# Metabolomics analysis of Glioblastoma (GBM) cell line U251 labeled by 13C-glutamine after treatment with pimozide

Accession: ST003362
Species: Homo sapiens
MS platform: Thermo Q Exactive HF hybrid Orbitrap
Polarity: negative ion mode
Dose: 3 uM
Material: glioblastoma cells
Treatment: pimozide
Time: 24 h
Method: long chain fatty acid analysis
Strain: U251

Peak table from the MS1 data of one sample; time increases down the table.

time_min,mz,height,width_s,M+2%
14.58,373.297,2.2e5,3,-
14.58,347.221,1.4e5,4,-
14.58,291.233,1.3e5,4,-
14.58,359.281,1.2e5,4,-
14.58,361.237,8.5e4,4,-
14.58,564.345,1.8e5,3,-
14.58,351.291,1.4e5,3,-
14.59,398.328,1.4e5,4,-
14.61,439.307,1.8e5,3,-
14.61,453.323,1.3e5,3,-
14.61,247.207,1.4e5,5,-
14.61,557.337,9.5e4,9,-
14.62,453.359,3.2e5,3,-
14.63,327.254,1.4e5,4,-
14.63,283.228,2.6e5,3,-
14.64,427.307,3.9e5,3,-
14.64,441.323,3.1e5,3,9
14.64,557.277,2.2e5,3,21
14.64,781.998,5.9e5,3,11
14.64,276.992,1.6e5,90,-
14.64,601.363,1.3e5,4,-
14.64,417.284,1.2e5,6,-
14.64,522.321,7.8e4,6,-
14.64,262.976,8.6e4,6,-
14.65,269.250,1.0e5,5,-
14.65,337.237,9.0e4,3,-
14.65,323.221,1.0e5,3,-
14.65,313.239,8.4e4,7,-
14.66,196.026,1.6e5,7,-
14.66,358.995,1.1e5,39,-
14.66,527.396,8.4e4,3,-
14.67,447.334,2.3e5,4,-
14.67,433.316,2.3e5,3,-
14.68,224.029,2.9e5,3,-
14.68,225.025,1.7e5,3,-
14.68,552.332,8.4e4,7,-
14.68,735.532,8.8e4,3,-
14.68,282.243,8.6e4,3,-
14.69,596.431,1.0e5,3,-
14.70,653.407,3.1e5,3,12
14.72,471.333,9.0e4,3,-
14.72,635.545,1.2e5,2,-
14.72,396.198,8.9e4,3,-
14.72,786.533,7.8e4,8,-
14.72,356.281,1.6e5,4,-
14.73,340.211,1.1e5,2,-
14.74,439.197,3.9e5,2,-
14.74,645.390,8.1e4,5,-
14.74,438.201,1.1e5,2,-
14.74,260.249,1.0e5,3,-
14.74,317.248,2.4e5,2,-
14.74,413.201,1.7e5,2,-
14.74,461.349,1.2e5,3,-
14.74,523.304,1.1e5,11,-
14.74,493.294,1.1e5,3,-
14.74,345.156,1.1e5,8,-
14.74,249.018,9.1e4,5,-
14.74,287.115,8.3e4,2,-
14.75,725.390,5.8e5,5,11
14.75,416.285,3.9e5,9,-
14.75,341.307,3.2e5,3,-
14.75,688.459,2.8e5,3,-
14.75,353.217,2.8e5,9,-
14.75,417.278,2.5e5,2,32
14.75,460.283,1.6e5,3,-
14.75,546.321,1.5e5,3,-
14.75,535.463,1.4e5,2,-
14.75,427.307,5.7e5,3,-
14.75,674.443,3.8e5,3,-
14.75,424.307,1.2e5,3,-
14.75,417.180,1.1e5,10,-
14.75,464.347,1.1e5,2,-
14.75,534.320,1.7e5,7,-
14.75,478.362,1.7e5,2,-
14.75,284.999,1.3e5,9,-
14.75,405.175,1.3e5,3,-
14.75,601.443,1.2e5,5,-
14.75,628.420,8.1e4,5,-
14.76,339.201,2.2e5,2,-
14.76,267.009,1.6e5,5,-
14.76,405.224,3.6e5,6,-
14.76,374.132,3.6e5,4,-
14.76,261.253,3.0e5,4,-
14.76,561.490,2.4e5,2,-
14.76,442.326,2.2e5,3,-
14.76,245.103,1.9e5,5,-
14.76,421.332,1.8e5,2,-
14.76,431.195,1.7e5,7,-
14.76,376.130,1.5e5,4,-
14.76,366.302,1.5e5,3,-
14.76,629.414,1.5e5,1,-
14.76,273.135,1.4e5,5,-
14.76,273.098,1.3e5,3,-
14.76,477.359,5.8e5,3,-
14.76,534.458,5.7e5,4,-
14.76,463.344,3.6e5,3,-
14.76,353.163,3.4e5,4,-
14.76,615.460,2.9e5,5,-
14.76,325.184,2.7e5,4,-
14.76,293.177,2.4e5,6,-
